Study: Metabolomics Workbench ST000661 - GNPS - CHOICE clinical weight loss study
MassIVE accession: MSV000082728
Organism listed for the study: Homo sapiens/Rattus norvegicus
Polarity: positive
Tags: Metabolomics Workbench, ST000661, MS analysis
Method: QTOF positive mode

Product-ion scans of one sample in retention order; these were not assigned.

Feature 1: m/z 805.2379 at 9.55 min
805.240 ... 1000
787.156 ... 84
787.102 ... 161
611.189 ... 357
611.036 ... 92
593.076 ... 327
519.062 ... 68
447.125 ... 132
446.119 ... 174
445.121 ... 294
429.093 ... 248
393.025 ... 74
377.067 ... 160
373.102 ... 120
372.101 ... 298
371.102 ... 557
356.069 ... 207
355.069 ... 859
342.033 ... 83
341.020 ... 359
298.087 ... 82
297.079 ... 64
283.050 ... 88
282.054 ... 142
281.051 ... 317
267.001 ... 187
223.062 ... 223
221.087 ... 67

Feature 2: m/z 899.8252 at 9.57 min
882.760 ... 413
864.751 ... 42
626.522 ... 25
617.514 ... 150
615.495 ... 20
604.540 ... 39
603.534 ... 71
602.521 ... 1000
601.517 ... 505
600.506 ... 589
599.503 ... 277
578.524 ... 39
577.526 ... 25
263.237 ... 22

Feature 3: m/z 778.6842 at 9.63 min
778.677 ... 1000
776.223 ... 24
761.641 ... 70
760.644 ... 35
743.620 ... 522
731.587 ... 21
725.615 ... 64
589.520 ... 29
575.499 ... 46
561.486 ... 120
547.490 ... 14
547.468 ... 24
533.454 ... 37
522.519 ... 23
519.437 ... 85
507.435 ... 18
505.430 ... 21
493.422 ... 11
491.406 ... 34
489.312 ... 10
481.427 ... 110
479.403 ... 15
473.328 ... 176
461.295 ... 32
237.044 ... 21
221.049 ... 145
209.011 ... 17
193.015 ... 20

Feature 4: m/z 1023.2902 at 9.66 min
1023.286 ... 1000
823.685 ... 26
627.531 ... 68
579.108 ... 305
504.121 ... 102
503.105 ... 20
357.066 ... 17
356.073 ... 17
355.068 ... 85
281.047 ... 61
59.065 ... 65

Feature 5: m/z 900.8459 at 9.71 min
897.937 ... 19
883.771 ... 172
865.760 ... 19
627.537 ... 18
618.514 ... 13
616.500 ... 16
606.550 ... 16
605.547 ... 14
603.533 ... 580
602.522 ... 68
601.518 ... 1000
600.506 ... 36
599.621 ... 10
599.502 ... 72
577.515 ... 12
339.288 ... 14
265.252 ... 14
263.236 ... 19

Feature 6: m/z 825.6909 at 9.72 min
825.692 ... 1000
823.130 ... 5
765.545 ... 9
599.501 ... 13
597.482 ... 10
580.527 ... 8
569.446 ... 6
552.504 ... 141
551.504 ... 74
547.470 ... 6
545.444 ... 8
525.475 ... 7
523.475 ... 5

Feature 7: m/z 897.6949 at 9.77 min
897.698 ... 1000
892.731 ... 15
880.745 ... 48
862.743 ... 12
672.533 ... 6
645.478 ... 5
624.496 ... 5
623.518 ... 6
619.465 ... 12
615.500 ... 16
603.537 ... 9
603.518 ... 15
602.527 ... 42
601.518 ... 18
600.505 ... 125
599.501 ... 59
598.487 ... 12
597.489 ... 5
593.457 ... 9
576.514 ... 8
575.513 ... 12
468.380 ... 9
468.349 ... 6
337.273 ... 7

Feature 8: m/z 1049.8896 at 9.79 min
1049.899 ... 1000
1031.900 ... 10
879.764 ... 7
855.744 ... 51
793.657 ... 10
769.649 ... 16
765.637 ... 7
217.018 ... 6
195.037 ... 24
184.074 ... 136

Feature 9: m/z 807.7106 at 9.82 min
807.716 ... 1000
805.158 ... 20
805.144 ... 12
789.708 ... 23
789.655 ... 19
772.655 ... 22
748.566 ... 8
748.489 ... 27
747.607 ... 69
624.500 ... 21
590.517 ... 39
589.505 ... 13
578.535 ... 7
576.503 ... 19
575.502 ... 27
562.503 ... 10
562.489 ... 55
548.473 ... 62
534.450 ... 19
533.472 ... 29
510.469 ... 40
509.460 ... 17
508.444 ... 19
507.441 ... 22
221.050 ... 8
185.081 ... 23
184.074 ... 140
59.065 ... 85

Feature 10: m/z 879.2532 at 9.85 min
879.251 ... 1000
873.766 ... 99
873.690 ... 845
819.034 ... 311
605.547 ... 439
604.541 ... 219
579.526 ... 657
578.524 ... 368
577.516 ... 336
576.517 ... 140
505.121 ... 125
445.119 ... 214
431.073 ... 127
430.091 ... 175
429.087 ... 314
373.095 ... 124
372.100 ... 256
371.102 ... 668
357.066 ... 204
356.073 ... 251
355.069 ... 853
342.019 ... 96
341.019 ... 185
297.081 ... 187
282.059 ... 124
281.051 ... 344
266.998 ... 168
223.063 ... 100

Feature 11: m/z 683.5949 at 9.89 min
683.597 ... 1000
488.939 ... 94
445.366 ... 253
427.354 ... 333
410.346 ... 22
410.330 ... 22
386.350 ... 42
368.353 ... 31
367.342 ... 71
231.141 ... 36
205.123 ... 15
203.108 ... 95
203.099 ... 15
189.096 ... 29
177.088 ... 35
175.109 ... 7
165.090 ... 115
149.102 ... 19
95.087 ... 8

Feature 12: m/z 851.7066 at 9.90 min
851.707 ... 1000
849.008 ... 6
833.687 ... 12
816.672 ... 6
800.643 ... 6
623.504 ... 17
595.467 ... 6
578.521 ... 139
577.518 ... 62
571.471 ... 10
569.450 ... 5
552.505 ... 46
551.502 ... 31
550.484 ... 7
549.483 ... 7
547.473 ... 19
287.238 ... 10
269.225 ... 5

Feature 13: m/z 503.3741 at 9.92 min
503.377 ... 1000
307.301 ... 211
281.062 ... 182
281.048 ... 121
195.034 ... 130
151.045 ... 30
137.062 ... 85
83.090 ... 44

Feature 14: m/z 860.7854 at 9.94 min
858.072 ... 51
843.723 ... 1000
826.729 ... 91
826.709 ... 324
825.740 ... 75
825.701 ... 48
801.541 ... 37
782.566 ... 85
603.532 ... 85
602.536 ... 42
601.527 ... 452
589.512 ... 73
587.505 ... 147
579.491 ... 47
578.374 ... 31
577.515 ... 42
575.530 ... 41
575.494 ... 62
563.504 ... 614
563.411 ... 62
561.715 ... 72
561.485 ... 304
432.370 ... 63
431.374 ... 126
430.365 ... 36
165.090 ... 56
59.072 ... 49
59.064 ... 41

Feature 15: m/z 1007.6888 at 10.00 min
954.694 ... 46
949.755 ... 52
949.729 ... 304
925.722 ... 1000
849.698 ... 44
645.482 ... 38
621.490 ... 28

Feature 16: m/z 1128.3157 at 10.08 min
1128.313 ... 1000
1124.730 ... 7
1111.287 ... 35
651.146 ... 8
577.126 ... 14
503.105 ... 43
429.088 ... 134
415.036 ... 13
369.121 ... 11
355.070 ... 121
341.018 ... 23
295.103 ... 19
281.050 ... 46
221.084 ... 31
207.033 ... 8

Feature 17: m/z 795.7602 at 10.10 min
793.233 ... 17
778.703 ... 42
606.550 ... 138
605.547 ... 30
579.531 ... 23
578.521 ... 555
577.518 ... 234
552.504 ... 149
551.503 ... 67
550.489 ... 432
549.487 ... 193
524.475 ... 263
523.473 ... 141
522.459 ... 1000
521.455 ... 505
520.820 ... 17
496.443 ... 458
495.442 ... 313
494.428 ... 125
493.423 ... 83
313.276 ... 21

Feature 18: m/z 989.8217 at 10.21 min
986.586 ... 32
929.738 ... 83
929.674 ... 28
907.768 ... 35
904.744 ... 1000
903.738 ... 36
877.734 ... 32
625.524 ... 56
601.520 ... 39
599.500 ... 89
575.506 ... 28
503.106 ... 84
446.119 ... 87
445.121 ... 219
430.087 ... 137
429.089 ... 213
372.101 ... 104
371.102 ... 424
356.072 ... 132
355.071 ... 544
341.018 ... 176
313.277 ... 45
297.083 ... 68
282.053 ... 32
281.051 ... 173
267.001 ... 58
223.063 ... 42
221.084 ... 27

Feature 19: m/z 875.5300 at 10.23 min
873.773 ... 35
872.777 ... 95
858.759 ... 230
857.750 ... 225
855.739 ... 138
840.746 ... 42
837.731 ... 54
604.538 ... 35
603.524 ... 75
602.515 ... 268
601.510 ... 621
600.502 ... 316
599.502 ... 682
579.524 ... 66
578.513 ... 314
577.510 ... 783
576.506 ... 575
575.500 ... 1000
574.485 ... 35
573.488 ... 128
543.477 ... 35
525.466 ... 29
337.275 ... 43
313.275 ... 64
264.241 ... 33
263.238 ... 116
245.227 ... 46
239.237 ... 51

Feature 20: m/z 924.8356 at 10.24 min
921.859 ... 80
907.766 ... 636
889.759 ... 48
651.523 ... 316
650.523 ... 221
649.515 ... 74
629.545 ... 29
627.528 ... 515
626.520 ... 199
625.515 ... 189
624.503 ... 60
623.499 ... 35
603.525 ... 226
602.522 ... 211
601.518 ... 127
599.503 ... 176
579.523 ... 63
578.523 ... 65
577.509 ... 866
576.506 ... 1000
575.502 ... 419
339.285 ... 29
337.274 ... 33
315.264 ... 27
314.257 ... 44
313.258 ... 88
296.246 ... 33
295.242 ... 36

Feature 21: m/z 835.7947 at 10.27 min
818.721 ... 26
817.667 ... 22
604.536 ... 34
603.558 ... 25
590.523 ... 111
589.517 ... 52
578.544 ... 23
578.520 ... 87
577.518 ... 53
576.506 ... 985
575.502 ... 432
564.510 ... 87
563.503 ... 49
562.490 ... 1000
561.486 ... 470
552.512 ... 35
550.488 ... 41
549.482 ... 22
548.473 ... 78
547.469 ... 55
538.488 ... 927
537.486 ... 498
536.475 ... 103
535.470 ... 57
313.273 ... 26
264.241 ... 23
263.237 ... 40
184.073 ... 41

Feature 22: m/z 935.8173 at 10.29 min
918.769 ... 59
917.851 ... 262
917.724 ... 50
900.780 ... 21
877.772 ... 28
877.719 ... 362
853.723 ... 59
847.648 ... 15
795.604 ... 15
648.518 ... 22
647.485 ... 16
631.620 ... 1000
630.615 ... 486
627.541 ... 14
621.294 ... 16
614.523 ... 108
613.611 ... 104
613.524 ... 70
612.603 ... 42
605.528 ... 13
601.608 ... 22
283.280 ... 14
282.279 ... 20
269.228 ... 14
265.272 ... 60
264.268 ... 141
263.258 ... 17
262.253 ... 45

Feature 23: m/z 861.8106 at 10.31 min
859.043 ... 26
844.744 ... 215
604.537 ... 62
603.540 ... 30
602.521 ... 704
601.516 ... 355
590.517 ... 81
589.515 ... 38
588.504 ... 373
587.499 ... 197
578.519 ... 29
576.503 ... 353
575.504 ... 163
574.490 ... 90
573.489 ... 40
566.522 ... 40
565.512 ... 36
564.505 ... 1000
563.502 ... 516
562.489 ... 708
561.484 ... 412
548.476 ... 24
263.237 ... 28

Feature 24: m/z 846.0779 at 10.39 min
843.080 ... 206
828.719 ... 1000
827.734 ... 205
743.618 ... 259
600.508 ... 232
599.503 ... 116
550.479 ... 167
548.498 ... 333
548.486 ... 111
548.471 ... 865
547.478 ... 55
545.450 ... 55
473.329 ... 103
437.461 ... 50
369.342 ... 182
239.262 ... 147
211.203 ... 103
193.016 ... 33

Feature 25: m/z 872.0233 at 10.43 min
854.777 ... 88
854.725 ... 625
626.527 ... 38
615.504 ... 283
601.529 ... 37
601.505 ... 56
600.509 ... 590
600.483 ... 37
599.544 ... 37
599.507 ... 377
598.507 ... 176
598.483 ... 63
597.477 ... 37
589.484 ... 37
577.512 ... 118
576.505 ... 279
575.507 ... 208
574.490 ... 1000
573.487 ... 826
572.474 ... 36
567.537 ... 54
566.523 ... 81
549.499 ... 124
288.233 ... 58
287.238 ... 77
277.219 ... 63
263.246 ... 37
184.077 ... 82

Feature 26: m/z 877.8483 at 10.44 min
875.011 ... 35
860.765 ... 155
842.759 ... 21
606.543 ... 26
605.541 ... 19
604.532 ... 755
603.526 ... 696
602.520 ... 256
601.517 ... 124
580.529 ... 351
579.525 ... 477
578.518 ... 1000
577.513 ... 826
576.505 ... 341
575.502 ... 161
265.251 ... 29
263.237 ... 16

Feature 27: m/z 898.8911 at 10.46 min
895.945 ... 29
881.756 ... 420
863.743 ... 28
625.517 ... 250
603.534 ... 45
601.518 ... 1000
600.508 ... 32
599.502 ... 622
597.490 ... 18
579.535 ... 29
577.517 ... 157
575.500 ... 22
551.502 ... 427
339.290 ... 21
337.274 ... 14
313.263 ... 56
295.244 ... 16
263.237 ... 24

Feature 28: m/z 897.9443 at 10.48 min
894.790 ... 48
894.756 ... 211
880.744 ... 503
879.752 ... 45
862.751 ... 49
624.512 ... 67
623.499 ... 34
617.522 ... 27
602.518 ... 63
601.518 ... 45
600.505 ... 1000
599.548 ... 31
599.502 ... 484
598.509 ... 31
598.481 ... 27
597.487 ... 53
576.501 ... 165
575.506 ... 101
338.278 ... 39
287.236 ... 29
263.238 ... 29

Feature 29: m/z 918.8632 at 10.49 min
918.862 ... 1000
915.985 ... 10
915.942 ... 16
915.844 ... 13
900.817 ... 12
900.771 ... 30
883.784 ... 15
883.757 ... 8
858.708 ... 11
828.660 ... 20
648.500 ... 10
627.530 ... 66
619.559 ... 15
614.621 ... 157
605.546 ... 30
603.530 ... 248
602.530 ... 8
601.515 ... 197
599.499 ... 128
577.516 ... 47
575.503 ... 19
551.498 ... 32
392.389 ... 11
341.305 ... 16
339.288 ... 12
265.251 ... 11
264.269 ... 130
263.237 ... 11

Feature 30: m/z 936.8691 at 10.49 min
936.873 ... 312
918.862 ... 138
918.747 ... 12
632.633 ... 1000
615.542 ... 12
614.625 ... 100
602.618 ... 15
282.280 ... 18
264.269 ... 190
252.270 ... 11

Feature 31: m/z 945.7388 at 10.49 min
945.731 ... 1000
936.784 ... 111
634.587 ... 8
632.676 ... 8
632.632 ... 62
632.611 ... 8
624.517 ... 8
615.627 ... 24
614.625 ... 33
602.624 ... 24
264.269 ... 64

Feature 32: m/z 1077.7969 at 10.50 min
1077.788 ... 1000
1030.850 ... 151
1017.832 ... 68
1017.811 ... 75
1017.777 ... 94
1001.824 ... 56
1001.801 ... 78
1000.814 ... 157
999.816 ... 34
987.744 ... 33
958.913 ... 11
958.879 ... 177
958.843 ... 421
958.780 ... 223
915.780 ... 43
905.765 ... 32
760.557 ... 10
731.505 ... 38
654.610 ... 516
649.511 ... 18
507.260 ... 66
195.063 ... 10
195.036 ... 800
184.074 ... 48
152.986 ... 9
116.972 ... 20
116.963 ... 11

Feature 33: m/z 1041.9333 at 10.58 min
1041.932 ... 1000
988.747 ... 8
931.775 ... 268
883.794 ... 8
883.767 ... 10
883.737 ... 8
737.696 ... 7
673.595 ... 61
649.537 ... 9
647.538 ... 13
369.353 ... 264
243.215 ... 7
215.187 ... 9
189.165 ... 7
175.149 ... 6
159.111 ... 8
149.131 ... 5
147.117 ... 6
123.120 ... 6
97.100 ... 6

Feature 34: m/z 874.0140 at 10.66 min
870.988 ... 26
856.746 ... 376
838.728 ... 46
603.523 ... 21
602.520 ... 184
601.517 ... 76
600.504 ... 580
599.503 ... 224
591.536 ... 24
578.518 ... 56
577.513 ... 28
576.504 ... 1000
575.501 ... 511
574.491 ... 200
573.487 ... 94
563.535 ... 19
552.503 ... 17
338.276 ... 17
263.237 ... 24

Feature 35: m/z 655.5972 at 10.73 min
655.591 ... 1000
369.352 ... 83
287.255 ... 232
195.033 ... 16

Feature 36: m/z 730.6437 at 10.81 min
730.651 ... 285
713.620 ... 31
701.623 ... 41
383.368 ... 1000
285.290 ... 20
203.179 ... 17
195.050 ... 16
191.181 ... 16
184.080 ... 32
147.117 ... 19
111.118 ... 16

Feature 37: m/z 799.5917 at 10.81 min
799.587 ... 1000
739.622 ... 25
605.073 ... 15
599.489 ... 15
411.047 ... 37
403.218 ... 34
397.384 ... 166
361.202 ... 9
343.194 ... 427
342.121 ... 8
285.259 ... 8
275.272 ... 8
261.261 ... 12
217.029 ... 7
217.017 ... 7
203.180 ... 16
189.166 ... 8
184.077 ... 10
163.153 ... 21
161.135 ... 19
147.120 ... 6
135.123 ... 7

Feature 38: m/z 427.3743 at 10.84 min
232.993 ... 516
217.014 ... 698
205.129 ... 194
185.113 ... 921
165.090 ... 1000
121.106 ... 75

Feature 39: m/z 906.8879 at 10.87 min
904.738 ... 23
903.949 ... 29
903.902 ... 28
903.857 ... 29
889.818 ... 39
668.638 ... 51
650.628 ... 34
633.571 ... 85
632.570 ... 67
631.557 ... 22
626.522 ... 18
624.504 ... 55
619.525 ... 31
609.573 ... 237
608.569 ... 229
607.559 ... 579
606.552 ... 367
605.542 ... 1000
604.537 ... 691
603.533 ... 268
602.524 ... 31
591.571 ... 49
579.531 ... 29
578.523 ... 31
577.511 ... 68
576.508 ... 41
575.501 ... 18

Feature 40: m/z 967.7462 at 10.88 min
967.734 ... 1000
964.762 ... 40
930.824 ... 99
909.776 ... 351
907.755 ... 82
882.751 ... 165
871.769 ... 112
837.616 ... 38
677.260 ... 34
669.590 ... 25
657.575 ... 33
645.586 ... 25
633.586 ... 409
631.568 ... 442
629.550 ... 297
625.516 ... 24
623.288 ... 24
622.579 ... 41
621.581 ... 27
607.568 ... 146
605.557 ... 170
603.579 ... 40
603.537 ... 173
601.518 ... 373
601.485 ... 24
600.547 ... 32
600.510 ... 43
579.534 ... 24

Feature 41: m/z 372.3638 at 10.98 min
372.360 ... 1000
356.071 ... 465
354.037 ... 45
330.020 ... 172
329.008 ... 95
311.997 ... 128
290.284 ... 41
276.267 ... 40
269.951 ... 40
268.002 ... 303
267.010 ... 66
267.000 ... 96
250.968 ... 102
202.162 ... 46
196.052 ... 68
196.039 ... 209
195.037 ... 239
190.169 ... 56
184.859 ... 77
177.155 ... 64
164.147 ... 72
163.139 ... 72
162.144 ... 62
149.131 ... 93
148.122 ... 59
135.114 ... 100
116.969 ... 145
105.071 ... 41

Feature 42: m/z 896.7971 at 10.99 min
893.915 ... 15
893.870 ... 13
879.745 ... 325
861.737 ... 19
623.497 ... 36
601.522 ... 58
599.503 ... 1000
597.488 ... 54
575.500 ... 113
337.274 ... 22
287.241 ... 14
263.238 ... 15

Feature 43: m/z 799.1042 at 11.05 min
799.106 ... 129
781.081 ... 27
605.076 ... 281
587.063 ... 71
525.477 ... 22
411.046 ... 1000
393.037 ... 26
217.019 ... 440

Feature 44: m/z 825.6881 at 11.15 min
825.694 ... 1000
823.162 ... 5
823.107 ... 19
597.486 ... 7
580.539 ... 5
579.525 ... 9
569.453 ... 6
552.507 ... 337
551.503 ... 167
547.463 ... 11
543.445 ... 8
524.478 ... 9
523.467 ... 5
239.238 ... 5

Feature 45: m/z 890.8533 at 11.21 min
888.000 ... 15
873.824 ... 145
873.744 ... 23
832.581 ... 15
631.557 ... 26
619.598 ... 38
617.583 ... 352
617.508 ... 18
608.533 ... 16
605.545 ... 53
604.529 ... 18
603.531 ... 438
602.519 ... 49
601.518 ... 19
593.585 ... 1000
592.538 ... 36
591.567 ... 675
591.531 ... 344
590.523 ... 40
589.552 ... 354
577.517 ... 80
575.502 ... 103
563.540 ... 50
59.064 ... 34

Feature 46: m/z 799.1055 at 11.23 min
799.101 ... 130
781.072 ... 14
605.075 ... 303
587.052 ... 67
523.475 ... 15
411.047 ... 1000
409.757 ... 26
393.039 ... 24
217.018 ... 568

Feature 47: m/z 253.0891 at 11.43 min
253.092 ... 78
195.037 ... 1000
152.990 ... 29
134.979 ... 69
116.969 ... 794
114.952 ... 26
88.938 ... 22
59.065 ... 441

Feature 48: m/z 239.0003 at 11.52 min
239.000 ... 1000
197.096 ... 344
197.053 ... 103
197.041 ... 268
196.036 ... 223
195.038 ... 103
180.986 ... 66
170.079 ... 128
169.093 ... 287
163.075 ... 266
155.073 ... 122
155.054 ... 92
137.039 ... 86
128.032 ... 28
127.052 ... 166
117.972 ... 107
116.970 ... 541
114.037 ... 79
110.026 ... 245
105.042 ... 75
105.037 ... 50
88.937 ... 69
85.048 ... 68
84.079 ... 101
59.053 ... 57

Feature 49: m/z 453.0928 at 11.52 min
453.093 ... 277
259.065 ... 1000
258.245 ... 32
217.018 ... 363

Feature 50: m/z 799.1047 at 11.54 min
799.104 ... 155
781.089 ... 19
605.074 ... 316
587.062 ... 68
524.469 ... 11
411.047 ... 1000
409.763 ... 11
393.035 ... 25
217.019 ... 558

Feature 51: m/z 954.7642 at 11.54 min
954.759 ... 1000
937.855 ... 18
937.831 ... 12
937.807 ... 18
869.700 ... 12
847.582 ... 12
847.539 ... 6
796.599 ... 11
760.576 ... 57
655.559 ... 46
653.556 ... 5
633.578 ... 15
607.556 ... 20
605.537 ... 30
601.527 ... 15
599.502 ... 25
217.020 ... 34
